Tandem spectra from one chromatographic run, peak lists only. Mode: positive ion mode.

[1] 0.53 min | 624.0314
    477.9866,5
    540.0040,11
    558.0135,4
    622.0284,100

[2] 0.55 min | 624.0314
    477.9873,4
    540.0043,12
    558.0137,4
    622.0283,100

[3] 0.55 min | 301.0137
    107.0605,11
    108.0677,29
    159.0777,5
    160.0810,4
    169.0609,8
    185.0801,55
    186.0882,100
    187.0923,15
    204.0307,25
    206.0272,5
    219.0420,10
    221.0568,50
    222.0605,7
    223.0543,16

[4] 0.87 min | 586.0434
    128.0820,14
    130.1011,14
    250.9398,14
    255.9809,15
    329.9590,14
    352.0163,17
    393.9672,21
    396.1244,14
    402.9064,16
    418.4873,15
    455.9802,29
    475.9944,17
    558.0159,100
    559.0215,20

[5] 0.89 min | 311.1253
    127.0382,8
    150.0570,9
    152.0354,43
    170.0489,37
    171.0494,14
    188.0569,30
    197.9533,9
    198.0420,56
    198.0880,13
    199.0407,11
    206.0711,10
    216.0526,100
    216.0804,12
    234.0640,13

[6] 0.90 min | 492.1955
    152.0361,21
    172.0430,66
    190.0530,100
    208.0641,79
    265.1210,23
    266.0310,28
    283.1304,44
    284.0392,47
    285.1273,59
    301.1384,33
    302.0485,60
    303.1380,63
    379.1135,41
    397.1230,38

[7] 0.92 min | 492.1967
    172.0426,75
    190.0536,100
    208.0639,49
    265.1205,31
    266.0301,25
    283.1320,37
    284.0399,39
    284.1330,18
    285.1267,71
    301.1417,29
    302.0507,36
    303.1375,50
    379.1119,57
    397.1247,31

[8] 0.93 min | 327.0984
    114.0942,11
    168.0109,13
    170.0254,100
    186.0212,11
    187.0270,12
    188.0336,56
    189.0330,10
    202.0379,9
    214.0136,38
    232.0263,38
    281.0926,47
    297.1060,15
    299.1045,63
    300.1073,15

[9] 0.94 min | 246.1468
    96.0829,6
    114.0891,15
    133.0643,16
    136.0724,72
    142.0686,25
    151.0739,100
    151.1668,4
    152.0371,29
    153.0713,6
    160.0788,32
    170.0470,60
    188.0585,22
    188.0798,5
    206.0695,10

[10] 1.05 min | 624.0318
    393.9690,3
    475.9910,3
    477.9871,5
    540.0046,12
    558.0134,4
    622.0283,100

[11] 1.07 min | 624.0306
    393.9692,3
    477.9875,6
    540.0048,12
    558.0144,4
    622.0285,100

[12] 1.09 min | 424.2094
    152.0370,3
    170.0474,8
    188.0571,3
    198.0423,75
    199.0460,9
    206.0689,4
    216.0534,100
    217.0564,6
    234.0639,26
    311.1258,31
    312.1297,3
    329.1353,5

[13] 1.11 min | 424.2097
    152.0368,4
    170.0473,7
    188.0559,6
    198.0426,82
    199.0448,8
    216.0528,100
    217.0565,9
    234.0639,26
    235.0657,4
    311.1261,25
    329.1358,6

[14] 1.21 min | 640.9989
    152.0534,21
    162.0665,11
    204.8930,12
    318.9886,11
    371.9834,11
    411.9546,15
    436.1680,11
    518.0043,21
    540.0009,14
    582.0247,11
    602.0156,100
    603.0228,15
    622.0220,11
    640.9954,12

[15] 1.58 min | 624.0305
    475.9905,3
    477.9867,5
    540.0040,12
    558.0142,4
    622.0285,100

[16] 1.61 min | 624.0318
    475.9912,3
    477.9864,5
    540.0038,12
    558.0129,4
    622.0285,100

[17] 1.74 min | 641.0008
    225.0883,14
    248.9215,15
    268.9940,18
    288.9848,17
    331.2097,13
    417.1589,13
    477.9794,20
    505.2350,16
    538.0089,32
    542.0082,28
    579.9693,14
    582.0250,27
    602.0186,100
    638.0276,14

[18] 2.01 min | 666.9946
    197.0901,10
    253.0730,9
    305.1368,11
    330.0566,11
    350.8091,9
    450.4939,9
    477.9774,9
    491.7876,11
    520.0097,9
    540.0004,12
    602.0250,20
    622.0247,100
    622.1375,9
    623.0291,12

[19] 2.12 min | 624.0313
    475.9920,4
    477.9874,5
    540.0040,12
    558.0140,5
    622.0286,100

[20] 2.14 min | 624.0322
    393.9690,3
    475.9922,3
    477.9878,5
    540.0043,13
    558.0139,4
    622.0283,100

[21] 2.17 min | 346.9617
    129.1004,100
    141.0983,20
    145.0163,10
    147.1105,12
    181.0993,9
    196.1285,10
    199.1097,22
    209.0961,17
    209.1273,12
    226.1540,31
    227.0977,15
    244.1631,28
    279.1750,10
    325.1861,10

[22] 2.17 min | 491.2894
    129.1012,100
    130.1053,17
    141.1018,14
    169.0967,25
    209.0854,22
    223.1213,16
    226.1546,52
    244.1653,41
    254.1496,21
    269.1211,14
    314.2120,15
    323.2080,17
    325.1959,17
    355.1933,20

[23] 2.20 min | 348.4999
    108.0481,11
    129.1004,100
    130.1012,13
    141.1012,16
    154.9843,10
    169.0924,12
    209.1274,20
    226.1558,21
    228.1255,10
    235.1592,12
    236.1906,10
    244.1654,13
    245.1713,12
    331.6548,11

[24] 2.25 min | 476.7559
    110.0708,95
    147.1092,36
    166.0593,100
    199.1077,30
    209.1370,34
    223.1524,39
    227.1011,43
    237.1336,83
    240.1286,33
    251.1454,39
    258.1418,39
    276.1537,46
    290.1560,36
    427.2253,34

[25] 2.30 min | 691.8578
    141.1019,79
    145.0968,44
    169.0949,60
    213.0862,27
    252.1293,31
    276.1556,50
    298.1368,77
    399.1810,44
    472.2727,100
    540.0027,46
    602.0181,61
    605.8133,36
    606.3217,27
    640.3602,47

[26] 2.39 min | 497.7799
    136.0747,32
    141.1004,71
    169.0963,100
    170.1004,48
    181.0965,71
    187.1066,45
    187.1407,36
    199.1063,39
    215.1383,38
    252.1328,41
    270.1445,52
    276.1530,34
    298.1377,45
    444.2440,79

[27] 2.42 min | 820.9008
    169.0957,23
    213.0847,35
    241.0817,32
    259.0917,32
    298.1407,21
    342.1285,100
    360.1366,26
    399.1864,24
    413.1662,46
    431.1757,31
    472.2731,48
    605.8123,39
    606.3209,29
    640.3646,40

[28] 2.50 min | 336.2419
    120.0762,45
    127.0517,16
    129.1010,100
    130.0627,26
    130.1074,24
    143.1146,24
    144.1168,17
    183.1457,16
    187.1462,24
    197.1606,26
    223.1080,23
    242.1822,20
    299.2042,22
    317.2192,19

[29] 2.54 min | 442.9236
    102.0568,16
    129.1001,39
    136.0759,14
    147.1114,17
    169.0972,15
    169.1324,25
    181.1323,17
    189.0858,33
    217.0803,63
    248.1582,36
    298.1358,14
    330.1613,16
    344.1908,100
    441.2433,32

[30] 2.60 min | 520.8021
    127.0858,100
    155.0803,66
    169.1324,36
    197.1273,30
    217.0802,33
    248.1590,31
    252.1326,11
    284.1585,31
    298.1379,13
    330.1642,24
    385.2066,14
    395.1909,15
    413.2005,45
    498.2900,14

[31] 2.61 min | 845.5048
    313.1462,9
    327.1587,6
    331.1576,8
    331.2335,15
    402.2683,12
    416.2469,6
    426.2331,6
    497.2663,6
    515.2770,9
    515.3516,7
    568.3049,6
    586.3162,10
    603.3918,7
    845.5063,100

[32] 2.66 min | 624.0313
    477.9875,4
    540.0042,11
    558.0141,4
    622.0283,100

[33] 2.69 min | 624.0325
    393.9697,3
    477.9870,4
    540.0049,10
    558.0144,4
    622.0291,100

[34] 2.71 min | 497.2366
    104.0507,15
    110.0698,15
    120.0786,49
    129.1011,16
    130.0624,16
    132.0765,17
    206.0985,40
    219.1304,16
    251.1179,100
    252.1217,20
    261.1548,16
    262.1506,15
    279.1130,37
    285.0167,16

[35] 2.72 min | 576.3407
    108.0428,29
    129.0992,20
    130.0126,12
    156.0083,100
    157.0119,25
    158.0038,43
    201.0852,11
    271.1468,14
    285.0168,16
    287.0137,74
    288.0161,21
    289.0109,12
    293.1328,16
    329.1535,14

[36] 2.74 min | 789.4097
    156.0071,6
    175.1132,13
    213.0823,6
    239.1035,7
    285.0134,13
    287.0151,8
    287.1384,16
    356.1548,18
    374.1648,8
    400.1979,8
    455.2212,12
    473.2340,10
    567.2718,6
    789.4096,100

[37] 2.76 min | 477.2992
    127.0837,14
    129.0993,17
    155.0793,55
    199.1774,96
    218.1478,27
    227.1711,47
    256.1238,20
    284.1193,100
    285.1218,17
    300.1508,12
    307.6735,16
    331.2271,13
    369.2083,22
    397.2018,45

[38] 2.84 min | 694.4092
    129.1030,24
    155.0801,26
    171.1472,17
    185.1625,69
    199.1054,20
    213.1582,100
    227.1001,30
    230.1482,17
    326.2383,21
    329.1547,26
    390.1608,23
    416.7176,18
    490.2596,18
    532.2896,25

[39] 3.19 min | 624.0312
    393.9674,3
    475.9907,4
    477.9876,4
    540.0037,11
    558.0139,4
    622.0284,100

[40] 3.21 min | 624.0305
    475.9907,4
    477.9876,6
    540.0041,13
    558.0134,4
    622.0283,100

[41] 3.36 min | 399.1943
    115.9582,12
    117.9581,8
    169.0615,31
    177.0169,11
    204.0313,87
    205.0332,18
    206.0269,35
    207.0318,10
    220.0251,100
    221.0269,18
    222.0234,35
    267.9936,11
    269.9958,12
    373.9604,12

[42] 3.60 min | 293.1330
    128.0612,6
    129.0690,14
    158.9754,100
    159.9783,9
    160.9725,73
    161.9756,5
    162.9699,6
    275.0371,3

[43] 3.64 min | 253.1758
    104.1053,12
    109.1051,9
    115.9588,17
    126.9620,11
    147.0798,10
    157.0176,10
    161.0937,10
    170.0190,10
    175.1107,10
    190.9959,11
    191.0234,11
    195.0935,14
    246.1641,12
    253.1758,100

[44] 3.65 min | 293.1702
    115.9603,5
    128.0606,6
    129.0693,17
    130.0693,5
    158.9753,100
    159.9799,17
    160.9711,74
    161.9757,8
    177.1288,6
    204.0902,5
    205.0987,9
    214.0584,5
    240.0681,9
    275.0358,5

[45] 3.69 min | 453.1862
    97.0318,9
    122.0538,12
    172.0598,9
    179.0706,10
    192.1156,11
    195.0971,11
    207.1353,11
    208.1065,10
    223.2075,10
    239.0679,10
    241.0327,11
    243.0955,10
    265.1770,11
    453.1855,100

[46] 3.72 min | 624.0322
    393.9691,3
    477.9876,5
    540.0043,11
    558.0136,4
    622.0286,100

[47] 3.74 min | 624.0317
    475.9915,3
    477.9878,5
    540.0041,12
    558.0146,5
    622.0284,100

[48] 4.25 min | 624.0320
    393.9684,3
    477.9862,5
    540.0044,12
    558.0148,4
    622.0285,100

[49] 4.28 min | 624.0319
    393.9675,3
    475.9919,3
    477.9878,5
    540.0043,12
    558.0142,4
    622.0284,100

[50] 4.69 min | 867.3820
    184.0702,8
    276.0689,9
    295.1915,8
    319.0420,9
    375.1955,8
    437.1911,100
    438.1962,46
    439.1920,13
    440.5381,8
    453.0079,10
    453.1876,40
    454.1765,13
    517.5425,8
    668.2161,9

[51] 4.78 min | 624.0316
    477.9877,5
    540.0037,13
    558.0148,4
    622.0284,100

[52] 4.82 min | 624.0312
    475.9917,3
    477.9869,5
    540.0049,12
    558.0152,5
    622.0289,100

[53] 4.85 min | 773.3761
    175.0141,11
    231.0770,5
    275.0671,6
    331.1292,100
    332.1327,16
    333.1345,3
    387.1913,66
    388.1943,15

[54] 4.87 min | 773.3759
    119.0812,13
    175.0159,10
    231.0774,12
    241.0791,7
    275.0631,17
    331.1284,100
    332.1297,24
    359.2776,7
    387.1901,81
    388.2001,24
    409.1729,7
    437.1917,27
    438.1936,8
    453.1876,11

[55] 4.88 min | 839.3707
    296.1143,6
    366.1029,6
    409.1710,9
    425.2856,6
    428.1311,8
    437.1911,21
    439.1972,8
    452.8725,6
    453.1840,100
    453.2744,7
    454.1891,25
    455.1885,15
    479.7750,7
    559.1917,6

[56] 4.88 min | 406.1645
    102.0609,47
    134.0946,24
    167.0155,26
    175.0146,100
    185.0689,26
    210.0783,28
    231.0759,52
    264.9861,24
    275.1076,34
    316.3599,25
    331.1272,74
    332.1302,32
    340.9868,26
    386.2845,26

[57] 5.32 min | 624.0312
    393.9683,3
    475.9920,4
    477.9871,5
    540.0038,12
    558.0145,4
    622.0282,100

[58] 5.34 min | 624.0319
    393.9679,3
    477.9873,5
    540.0043,12
    558.0144,4
    622.0284,100

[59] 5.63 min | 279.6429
    104.1057,25
    112.9883,26
    118.9182,22
    124.9975,32
    136.9293,24
    139.0294,13
    149.0194,12
    154.9403,16
    162.9445,31
    166.0598,12
    172.9501,12
    180.9547,32
    184.0696,100
    192.9557,17

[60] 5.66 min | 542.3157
    104.1054,35
    146.9793,28
    184.0699,6
    337.2703,16
    338.2712,4
    439.2137,3
    473.1919,3
    483.2421,100
    484.2448,25
    485.2451,6
    542.3127,14

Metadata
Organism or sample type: Homo sapiens
Mass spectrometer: maXis
Preparation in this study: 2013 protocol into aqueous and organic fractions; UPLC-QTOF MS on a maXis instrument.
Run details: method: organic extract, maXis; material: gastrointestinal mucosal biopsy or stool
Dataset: Human dataset
Keywords: Human, Gastrointestinal tract
